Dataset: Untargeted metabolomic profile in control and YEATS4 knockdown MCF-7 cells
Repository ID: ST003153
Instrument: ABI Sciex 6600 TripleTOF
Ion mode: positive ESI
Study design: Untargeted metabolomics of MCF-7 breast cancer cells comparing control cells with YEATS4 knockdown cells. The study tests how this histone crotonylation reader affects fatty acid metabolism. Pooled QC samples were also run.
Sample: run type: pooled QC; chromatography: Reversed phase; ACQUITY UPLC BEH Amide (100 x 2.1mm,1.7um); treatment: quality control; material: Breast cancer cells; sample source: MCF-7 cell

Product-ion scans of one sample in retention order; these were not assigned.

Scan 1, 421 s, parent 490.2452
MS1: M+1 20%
MINOR, up to 25%: 70.0662,74.0612,115.0928,183.0841,184.0780,201.0942,241.1414,264.0499,265.0534,273.1288,322.1610,329.1938,357.2019,360.0763,361.0744,374.1804,375.2114,428.2105,446.2201,455.2126,472.2351
MAJOR, over 25%: 490.2451

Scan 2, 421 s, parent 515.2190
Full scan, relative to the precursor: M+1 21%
MINOR, up to 25%: 241.1392,273.1312,322.1585,357.2072,375.2114
MAJOR, over 25%: 180.0900,490.2483

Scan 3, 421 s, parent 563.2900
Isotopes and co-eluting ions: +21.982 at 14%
MINOR, up to 25%: 70.0685,87.0567,93.9939,97.0305,102.0540,123.0585,127.0423,129.1035,138.0652,147.1178,163.0672,180.0919,222.0970,248.1667,305.1923,347.2036,366.1553,416.2295,527.2762,528.2125
MAJOR, over 25%: 204.0947,563.2881

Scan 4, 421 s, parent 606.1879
MINOR, up to 25%: 97.0305,168.0690,169.1109,180.1051,182.0416,184.0685,186.0779,202.0859,204.0947,205.0978,216.0916,217.0885,299.0099,332.1608,346.0549,443.9845,459.0738,563.2881,589.1241
MAJOR, over 25%: 403.1985,477.1373,588.0910

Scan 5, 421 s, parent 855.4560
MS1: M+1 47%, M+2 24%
MINOR, up to 25%: 100.9821,158.8789,204.0907,209.8467,311.8423,325.8569,374.1178,403.2042,403.9297,404.8991,450.3651,460.9396,465.3068,466.4898,467.4556,468.4010,477.1373,588.0978,589.1786,606.0989,616.3101
MAJOR, over 25%: 855.4501

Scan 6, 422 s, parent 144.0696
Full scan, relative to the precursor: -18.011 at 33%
MAJOR, over 25%: 43.0200,44.9850,46.9169,47.9292,50.9858,52.0043,52.9010,55.0600,57.9693,58.9795,62.9825,66.0036,68.0539,69.0079,70.0661,74.0370,78.0589,78.9729,83.0494,97.0623,113.0304,113.1530

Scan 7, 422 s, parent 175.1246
MINOR, up to 25%: 43.0310,56.0498,60.0561,71.0506,72.0814,84.0811,88.0297,98.0617,98.9894,100.9905,116.0702,130.1002
MAJOR, over 25%: 70.0661

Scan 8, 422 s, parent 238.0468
MINOR, up to 25%: 55.0172,58.9968,60.0463,70.0638,71.0127,73.0295,74.0043,74.9905,86.0095,86.9937,99.0118,105.0038,114.0022,126.0778,128.0183,132.0195,156.0133,184.0055,202.0218
MAJOR, over 25%: 102.9860,120.9983,174.0256

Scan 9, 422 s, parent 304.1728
MINOR, up to 25%: 58.9946,72.0814,86.0929,111.1186,130.0905,132.0131
MAJOR, over 25%: 60.0594,70.0673,84.0476,102.0539,112.0896,115.0897,116.0717,123.0584,129.0683,156.0695,158.1021,173.1036,175.1286,184.0760,227.1116,304.1765

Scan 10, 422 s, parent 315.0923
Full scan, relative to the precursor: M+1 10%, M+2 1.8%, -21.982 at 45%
MINOR, up to 25%: 70.0673,72.0826,97.0304,132.0696,137.1123,138.0568,154.0203,156.0308,195.0832,211.0759,239.0724,256.0791,257.0854
MAJOR, over 25%: 182.0471,315.0941

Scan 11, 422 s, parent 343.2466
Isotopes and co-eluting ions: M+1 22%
MINOR, up to 25%: 70.0661,97.0304,182.0509,246.1294,315.0916
MAJOR, over 25%: 72.0814,98.0325

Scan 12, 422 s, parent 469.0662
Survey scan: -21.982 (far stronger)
MINOR, up to 25%: 72.0850,97.0332,98.0311,120.9689,136.0693,145.0640,196.0383,199.0724,213.9955,232.0025,235.0090,340.0937
MAJOR, over 25%: 134.0376,346.0573

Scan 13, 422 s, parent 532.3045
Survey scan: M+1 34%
MINOR, up to 25%: 55.0141,69.0266,72.0898,115.0233,116.0702,124.0394,127.0549,129.1034,143.0181,145.0708,168.9500,175.1249,184.0798,213.0939,225.0956,241.0954,255.1175,329.2242,346.0416,358.1851,515.2757
MAJOR, over 25%: 532.3027

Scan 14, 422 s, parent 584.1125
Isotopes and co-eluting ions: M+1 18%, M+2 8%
MINOR, up to 25%: 227.0692,274.9806,292.9941,307.0461
MAJOR, over 25%: 97.0304,405.0233

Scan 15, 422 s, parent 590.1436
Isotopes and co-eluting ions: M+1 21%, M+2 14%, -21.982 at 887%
MINOR, up to 25%: 200.9386,227.0692,274.9782,289.0335,293.0013,296.0934,307.0436,314.9869,315.1465,317.0280,329.0151,330.0253,362.0602,515.1098,528.1185
MAJOR, over 25%: 97.0332,405.0204,426.9984,428.0037,443.0844,461.0961,572.1210

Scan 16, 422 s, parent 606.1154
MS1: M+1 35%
MINOR, up to 25%: 72.0826,138.0585,169.0980,202.0758,204.0986,298.1646,333.0756,355.0826,362.2233,427.0070,428.0037,442.9750,443.9931,459.0704,461.1082,531.1425,572.1379,590.2703
MAJOR, over 25%: 403.1982,477.1400,588.1042,590.1406

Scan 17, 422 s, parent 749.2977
MINOR, up to 25%: 71.0234,134.8507,180.0918,181.1022,184.0798,227.1095,298.1307,301.1131,308.1059,314.1021,324.0756,325.0706,331.1496,377.2065,403.2039,411.8083,419.1301,588.0906,606.1053,606.3510
MAJOR, over 25%: 313.1488,749.2941

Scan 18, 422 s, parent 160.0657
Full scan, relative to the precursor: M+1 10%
MINOR, up to 25%: 41.9228,46.0393,47.9185,48.0334,51.0199,53.9405,54.9995,70.0696,75.0465,83.0520,87.0344,101.0668,133.8863,142.1522
MAJOR, over 25%: 56.0530,58.9989,68.0527,80.0519,85.0153,86.0108,100.0788,114.0427

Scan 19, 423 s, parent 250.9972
MINOR, up to 25%: 56.0488,59.0497,60.0409,68.0481,69.0359,84.0476,85.0309,86.0630,98.0645,102.0539,114.0637,123.0569,124.0770,142.0567,152.0783,170.0863,188.0981,216.1183
MAJOR, over 25%: 130.0537,158.9568,196.9741,223.9816

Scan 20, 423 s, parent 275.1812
MINOR, up to 25%: 58.9741,74.0104,76.0236,80.0544,85.0361,96.0500,98.0951,99.1013,101.0753,102.0582,111.0890,147.1194,157.1000,158.9514,195.1205,239.1637,257.1665,258.1523
MAJOR, over 25%: 83.0648,84.0849,129.1034,130.0937

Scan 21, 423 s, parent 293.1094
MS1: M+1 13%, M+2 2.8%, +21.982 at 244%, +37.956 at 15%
MINOR, up to 25%: 56.0519,74.0636,86.0617,88.0442,102.0568,114.0577
MAJOR, over 25%: 132.0696,160.0643

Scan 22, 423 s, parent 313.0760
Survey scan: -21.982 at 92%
MINOR, up to 25%: 60.0463,70.0696,74.0636,82.0751,83.0635,84.0450,85.0801,86.0630,88.0469,91.0550,95.0637,102.0568,110.0708,114.0607,116.0929,136.0627,156.0326,180.0239,198.0545,313.0767
MAJOR, over 25%: 132.0728,160.0697

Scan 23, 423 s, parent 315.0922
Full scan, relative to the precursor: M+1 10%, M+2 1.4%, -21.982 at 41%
MINOR, up to 25%: 70.0673,72.0826,97.0318,136.0398,137.1123,138.0552,154.0133,156.0308,239.0681,256.0791,257.0854
MAJOR, over 25%: 182.0452,315.0916

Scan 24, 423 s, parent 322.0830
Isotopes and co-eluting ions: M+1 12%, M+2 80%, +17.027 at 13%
MINOR, up to 25%: 84.0501,109.0792,130.0569,135.0580,147.9558,153.0712,154.0831,156.0923,159.0436,182.0737,185.0402,193.0334,256.1016,257.1057
MAJOR, over 25%: 155.0843,181.0662,315.0916

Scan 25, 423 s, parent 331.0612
MINOR, up to 25%: 56.9636,81.9987,110.0295,120.0125,123.0615,124.0128,129.1034,130.0921,139.0891,140.0039
MAJOR, over 25%: 70.0696,98.9866,128.0055,136.0693,181.0719,183.0535,195.0518,207.0505,225.0576,251.0418,269.0585,287.0681

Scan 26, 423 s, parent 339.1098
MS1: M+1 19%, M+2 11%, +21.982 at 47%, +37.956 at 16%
MINOR, up to 25%: 109.0807,131.0492,153.0660,154.0779,156.0940,182.0699,239.0985,247.0497,257.1147
MAJOR, over 25%: 155.0843,181.0681,256.1016

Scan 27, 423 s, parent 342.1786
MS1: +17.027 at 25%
MINOR, up to 25%: 70.0685,113.0379,245.1229
MAJOR, over 25%: 97.0318

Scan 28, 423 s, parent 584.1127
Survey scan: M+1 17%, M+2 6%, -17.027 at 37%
MINOR, up to 25%: 227.0735,274.9829,292.9917,307.0411
MAJOR, over 25%: 97.0304,405.0289

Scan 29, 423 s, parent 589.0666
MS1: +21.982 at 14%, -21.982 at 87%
MINOR, up to 25%: 97.0318,249.0528,314.1494,405.0318
MAJOR, over 25%: 427.0070

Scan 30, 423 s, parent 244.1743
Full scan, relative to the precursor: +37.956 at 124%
MINOR, up to 25%: 67.0570,71.0494,72.0802,83.0021,85.0568,90.0374,101.0089,110.9750,112.0539,114.0592,116.0672,117.0747,124.0864,126.0431,129.1114,135.0793
MAJOR, over 25%: 60.0485,70.0685,82.0140,84.0810,187.1163,188.1308

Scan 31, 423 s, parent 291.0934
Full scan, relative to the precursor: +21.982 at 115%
MINOR, up to 25%: 70.0320,74.0237,116.0354,134.0457
MAJOR, over 25%: 88.0416,130.0537

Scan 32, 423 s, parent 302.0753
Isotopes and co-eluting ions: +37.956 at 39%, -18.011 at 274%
MINOR, up to 25%: 56.0519,60.0452,70.0673,74.0273,80.0519,81.0369,84.0475,88.0455,96.0487,97.0304,98.0603,98.9880,109.0352,127.0390,138.0585,144.0671,150.0573,244.0020
MAJOR, over 25%: 108.0469,126.0557,168.0688,206.0265

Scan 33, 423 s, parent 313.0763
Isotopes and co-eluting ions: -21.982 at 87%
MAJOR, over 25%: 70.0626,86.0617,91.0604,95.0678,108.0454,109.0279,112.0450,114.0577,124.0879,126.0557,132.0777,138.1064,140.0870,144.0654,149.0244,156.0361,168.0706,180.0314,186.0873,198.0446,206.0245,254.0344

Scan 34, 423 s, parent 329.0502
MINOR, up to 25%: 58.0700,70.0661,77.0157,84.0862,97.0304,106.8582,114.9615,115.0882,116.0763,125.0777,127.0913,130.0521,132.0648,138.0700,140.0903,155.0843,182.0775,195.0910,197.1122,214.1353,255.1601
MAJOR, over 25%: 98.9866

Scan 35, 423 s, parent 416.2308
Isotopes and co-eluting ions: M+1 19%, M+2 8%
MINOR, up to 25%: 70.0661,129.1050,130.0889,147.1143,155.0843,185.0937,195.0832,213.0960,244.1755,252.1073,270.1130,283.1858,398.2133,399.2179
MAJOR, over 25%: 204.1407,301.1960

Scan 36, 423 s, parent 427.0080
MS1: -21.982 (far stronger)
MINOR, up to 25%: 70.0673,71.0874,97.0290,98.0339,110.0767,111.0475,112.0539,120.9705,129.1034,130.0713,200.9406,249.0573,250.9728,286.0190,294.1740,301.1960,329.0304,347.0226,386.0466,416.2464
MAJOR, over 25%: 136.0627,137.0662

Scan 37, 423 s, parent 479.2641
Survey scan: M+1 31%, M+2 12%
MINOR, up to 25%: 60.0572,70.0649,74.0599,84.0810,119.0721,126.0620,129.1018,136.0676,144.0738,157.0841,175.1323,177.0438,186.0797,235.1167,251.1553,259.1536,346.0546,359.2152,364.1678,461.2199
MAJOR, over 25%: 276.1750,479.2636

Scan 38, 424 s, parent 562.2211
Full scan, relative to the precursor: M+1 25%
MINOR, up to 25%: 96.0445,124.0441,138.0618,168.0652,186.0778,221.0257,226.0771,227.0756,231.8056,250.0674,276.1844,311.1946,341.1260,408.2540,442.1678
MAJOR, over 25%: 126.0604,133.0647,204.0986,238.0392,359.1299,464.1188,479.2790

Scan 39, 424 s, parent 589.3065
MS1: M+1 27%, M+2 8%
MINOR, up to 25%: 72.0802,86.0982,129.1114,147.1143,169.1016,200.9347,229.1259,249.0440,258.1591,276.1634,286.1521,296.9695,314.1494,314.9794,329.0125,375.2383,443.1939,571.2944
MAJOR, over 25%: 427.0042,589.3113

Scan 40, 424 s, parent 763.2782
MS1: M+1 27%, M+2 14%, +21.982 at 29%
MINOR, up to 25%: 86.1021,121.9385,123.8955,133.0518,214.9772,245.0657,299.0923,308.6710,314.1469,316.1577,327.1390,344.1149,419.1387,427.0157,446.0506,456.1723,585.2177,688.2435,728.3307,745.2756
MAJOR, over 25%: 589.3215,763.2847

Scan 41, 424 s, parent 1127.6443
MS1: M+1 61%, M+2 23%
MINOR, up to 25%: 290.1001,327.1365,456.1753,504.4863,688.2067,763.0284,763.2847,763.4283,766.0050,766.3084,766.4213,770.3676,786.2936,803.4218,827.9937,897.1317,980.5904,1053.9186,1109.6031,1124.1111,1124.2335
MAJOR, over 25%: 1127.6477

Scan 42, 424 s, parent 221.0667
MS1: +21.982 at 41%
MAJOR, over 25%: 70.0320,72.0802,84.0810,88.0244,93.0763,94.8815,96.0418,120.0171,130.0745,132.0454,134.0327,134.9715,138.0568,151.8704,158.0544,159.0968,162.1317,163.0851,186.1219,187.0913,189.1017,204.1207

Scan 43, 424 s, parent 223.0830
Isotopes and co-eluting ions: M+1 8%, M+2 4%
MINOR, up to 25%: 134.0311
MAJOR, over 25%: 88.0244

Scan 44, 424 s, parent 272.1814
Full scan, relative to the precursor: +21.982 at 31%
MINOR, up to 25%: 56.0498,60.0561,75.0306,83.0635,116.0717,134.0343,153.0730,175.1286,197.0668
MAJOR, over 25%: 70.0661,88.0244

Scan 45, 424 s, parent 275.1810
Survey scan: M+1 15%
MINOR, up to 25%: 44.0520,56.0509,68.0492,70.0638,72.0742,72.9214,76.0395,96.0473,101.0781,128.0819,142.0366,147.1177,195.1224,204.1407,239.1637,240.1406,257.1755,258.1523
MAJOR, over 25%: 83.0610,84.0836,129.1082,130.0905

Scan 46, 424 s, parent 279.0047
MINOR, up to 25%: 57.0729,201.0502
MAJOR, over 25%: 149.0279

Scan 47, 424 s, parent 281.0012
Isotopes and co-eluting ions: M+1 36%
MINOR, up to 25%: 57.0698,70.0661,71.0684,72.9682,84.0862,96.0845,106.9250,111.8576,121.0323,133.9432,136.0709,147.9558,150.0315,151.0367,193.9659,199.1279,201.0502,203.0559
MAJOR, over 25%: 129.1050,149.0313,179.9503,279.1022

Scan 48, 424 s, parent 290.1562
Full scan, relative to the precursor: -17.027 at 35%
MINOR, up to 25%: 58.0689,60.0561,71.0696,81.0357,88.0429,115.0897,116.0793,123.0569,124.0238,125.0730,126.0557,127.0327,133.0631,152.0887,158.0950,176.1250,187.0606,196.0678
MAJOR, over 25%: 70.0673,72.0814,175.1212,215.0576

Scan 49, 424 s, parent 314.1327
MINOR, up to 25%: 86.0421,91.0550,111.0194,112.0911,116.0521,116.1581,124.0582,127.1183,137.0645,140.0538,154.0866,160.0928,171.9996,175.1212,207.1051,215.0535,224.1351
MAJOR, over 25%: 70.0685,97.0526,136.0660,182.0889,250.1163

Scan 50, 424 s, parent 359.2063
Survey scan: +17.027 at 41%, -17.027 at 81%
MINOR, up to 25%: 70.9997,84.0849,101.1092,110.0560,112.0911,120.0448,123.0600,124.0551,125.0746,129.1098,130.0969,132.0648,157.0648,169.0706,179.9108,185.0994,196.1603,196.9721,262.1531
MAJOR, over 25%: 70.0661,147.1177,244.1733

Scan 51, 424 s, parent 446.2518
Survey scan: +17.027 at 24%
MINOR, up to 25%: 70.0649,84.0823,101.0625,102.0923,110.0722,129.1082,136.0676,147.1160,167.0501,175.1249,185.0841,201.0941,203.0959,210.1011,211.1147,213.1062,224.0804,358.2010,428.2451
MAJOR, over 25%: 112.0539,244.1755,446.2554

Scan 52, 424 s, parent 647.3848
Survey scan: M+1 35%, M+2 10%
MINOR, up to 25%: 86.0982,129.1098,136.0676,197.0214,201.0901,206.0588,213.1985,233.1448,239.9032,244.1755,285.9929,290.1432,318.1399,321.1727,324.0604,329.2267,346.0573,346.9493,400.2715,527.3469
MAJOR, over 25%: 444.2922,647.3801

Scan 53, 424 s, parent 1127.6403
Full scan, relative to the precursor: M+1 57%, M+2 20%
MINOR, up to 25%: 47.0566,103.1329,110.9098,167.9869,241.0190,244.1799,325.2632,363.9291,444.3011,449.5032,471.3465,474.4913,479.3528,619.1424,629.3532,647.1692,647.3801,647.4981,652.9775,707.3732,745.2832
MAJOR, over 25%: 1127.6429

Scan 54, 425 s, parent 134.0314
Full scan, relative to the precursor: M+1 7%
MINOR, up to 25%: 46.0317,64.9314,88.0443
MAJOR, over 25%: 43.0191,70.0309,74.0249

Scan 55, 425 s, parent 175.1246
MINOR, up to 25%: 60.0573,71.0495,130.1035
MAJOR, over 25%: 70.0662

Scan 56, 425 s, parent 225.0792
MINOR, up to 25%: 56.0509,70.0685,82.9983,88.0232,89.0268,101.0089,111.0061,134.0295,139.1307
MAJOR, over 25%: 90.0188,96.0818,136.0268

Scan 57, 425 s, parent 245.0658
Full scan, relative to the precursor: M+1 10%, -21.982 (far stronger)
MINOR, up to 25%: 56.0267,74.0068,85.0854,88.0219,96.0763,98.9657,102.1108,102.9675,113.0544,125.0071
MAJOR, over 25%: 70.0662,71.0744,80.0507,84.0502,86.0995,90.0214,112.0525,114.0398,142.0350,156.0169,182.0378,184.0800

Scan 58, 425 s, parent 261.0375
MINOR, up to 25%: 56.9669,69.0336,72.9419,85.0193,98.9615,100.0381,115.0913,116.0749,129.1099,141.1053,142.0300,153.0731,162.0388
MAJOR, over 25%: 70.0697,82.0675,84.0837,110.9765,127.9866,130.0506,171.9832,181.1023,243.9978

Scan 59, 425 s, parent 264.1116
MINOR, up to 25%: 42.0348,43.0172,56.0488,70.0426,71.0613,81.0395,83.0598,84.0476,86.0995,96.0556,97.0319,102.0597,111.0565,129.0684,136.0432,164.0378,186.9742,200.1308,219.0912
MAJOR, over 25%: 59.0616,88.0232,134.0295

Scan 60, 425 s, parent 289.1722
MINOR, up to 25%: 57.0486,60.0573,110.0708,116.0733,150.0677,156.0187,158.0987,215.0578,243.0526,255.1222
MAJOR, over 25%: 70.0685,84.0824,85.0400,124.0943,130.0938,140.0190,153.0713,170.0956,175.1231,186.0261,196.0759,213.0961
